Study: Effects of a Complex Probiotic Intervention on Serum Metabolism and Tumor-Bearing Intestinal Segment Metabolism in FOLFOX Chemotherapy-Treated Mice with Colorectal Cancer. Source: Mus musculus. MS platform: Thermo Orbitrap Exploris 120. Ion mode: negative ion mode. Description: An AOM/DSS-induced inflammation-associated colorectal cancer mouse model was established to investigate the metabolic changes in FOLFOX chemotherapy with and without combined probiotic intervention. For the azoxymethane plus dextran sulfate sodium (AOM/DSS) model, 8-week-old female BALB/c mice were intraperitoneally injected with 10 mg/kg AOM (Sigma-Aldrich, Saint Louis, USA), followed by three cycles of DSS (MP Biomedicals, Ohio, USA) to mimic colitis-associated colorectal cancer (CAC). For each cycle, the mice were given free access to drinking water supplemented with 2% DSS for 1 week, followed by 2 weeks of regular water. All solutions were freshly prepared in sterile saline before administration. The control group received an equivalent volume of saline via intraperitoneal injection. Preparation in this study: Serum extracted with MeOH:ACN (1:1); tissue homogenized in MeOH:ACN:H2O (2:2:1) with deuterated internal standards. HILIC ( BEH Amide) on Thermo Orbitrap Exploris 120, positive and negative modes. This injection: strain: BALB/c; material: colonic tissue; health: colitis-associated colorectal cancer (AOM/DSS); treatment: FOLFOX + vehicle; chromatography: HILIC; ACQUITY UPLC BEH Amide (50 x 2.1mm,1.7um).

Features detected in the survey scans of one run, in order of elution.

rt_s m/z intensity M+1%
285 232.902 3.7e5 -
285 450.839 2.8e5 -
285 454.837 2.3e5 -
285 510.859 1.4e5 -
285 412.868 1.3e5 -
285 668.771 9.4e4 -
285 336.875 8.6e4 -
285 436.827 7.4e4 -
285 466.810 6.5e4 -
285 336.886 5.7e5 -
285 269.942 3.4e5 -
285 174.937 2.8e5 -
285 178.884 1.5e5 -
285 178.959 1.3e5 -
285 554.822 1.2e5 -
285 98.956 1.1e5 -
285 296.869 1.1e5 -
285 492.793 1.1e5 -
285 574.796 8.7e4 -
285 470.811 8.5e4 -
285 652.797 7.7e4 -
285 184.954 7.3e4 -
285 230.917 7.1e4 -
285 264.941 6.3e4 -
285 243.894 6.3e4 -
286 178.972 7.5e5 -
286 274.871 5.2e5 -
286 198.917 4.9e5 -
286 156.936 2.7e5 -
286 197.894 2.3e5 -
286 291.082 1.9e5 -
286 456.846 1.9e5 -
286 570.795 1.5e5 -
286 394.845 1.3e5 -
286 358.868 1.1e5 -
286 255.912 8.7e4 -
286 592.777 7.1e4 -
286 256.909 6.9e4 -
286 358.885 6.7e4 -
286 586.767 6.2e4 -
287 314.879 4.8e5 -
287 171.910 2.2e5 -
287 352.848 1.9e5 -
287 472.820 1.7e5 -
287 238.910 1.4e5 -
287 345.926 1.1e5 -
287 368.834 7.0e4 -
287 476.820 1.3e5 -
288 280.908 1.4e5 -
288 374.844 1.4e5 -
288 372.834 1.1e5 -
288 347.919 1.0e5 -
288 488.793 7.6e4 -
288 350.902 6.7e4 -
289 252.914 1.4e5 -
289 467.034 1.4e5 -
289 288.887 8.3e4 -
289 586.992 7.6e4 -
289 271.080 1.4e5 -
289 341.998 1.1e5 -
289 489.017 1.0e5 -
289 275.871 8.4e4 -
289 366.995 7.1e4 -
289 229.919 7.0e4 -
290 348.915 4.1e5 -
290 318.876 1.1e5 -
290 565.010 8.0e4 -
291 352.860 3.7e5 -
291 391.039 1.7e5 -
291 293.062 1.7e5 -
291 396.893 8.9e4 -
291 360.951 8.6e4 -
291 432.936 7.1e4 -
292 173.104 6.5e5 -
292 413.021 6.3e4 -
293 265.056 1.0e5 -
293 510.998 6.8e4 -
293 428.995 6.5e4 -
294 385.005 2.5e5 -
294 255.106 1.4e5 -
294 323.145 8.6e4 -
294 309.036 6.5e4 -
294 145.098 2.9e5 -
295 72.993 8.4e4 -
297 356.860 2.7e5 -
297 149.009 1.0e5 -
297 384.009 6.8e4 -
297 450.947 4.0e5 24
297 207.014 6.9e4 -
299 118.998 4.7e5 -
299 349.915 7.4e4 -
299 276.894 2.7e5 -
299 415.016 1.5e5 -
299 253.923 1.0e5 -
299 163.024 7.8e4 -
300 396.854 1.6e5 -
300 295.994 1.4e5 -
300 390.867 1.0e5 -
301 116.982 2.4e5 -
301 103.040 8.3e4 -
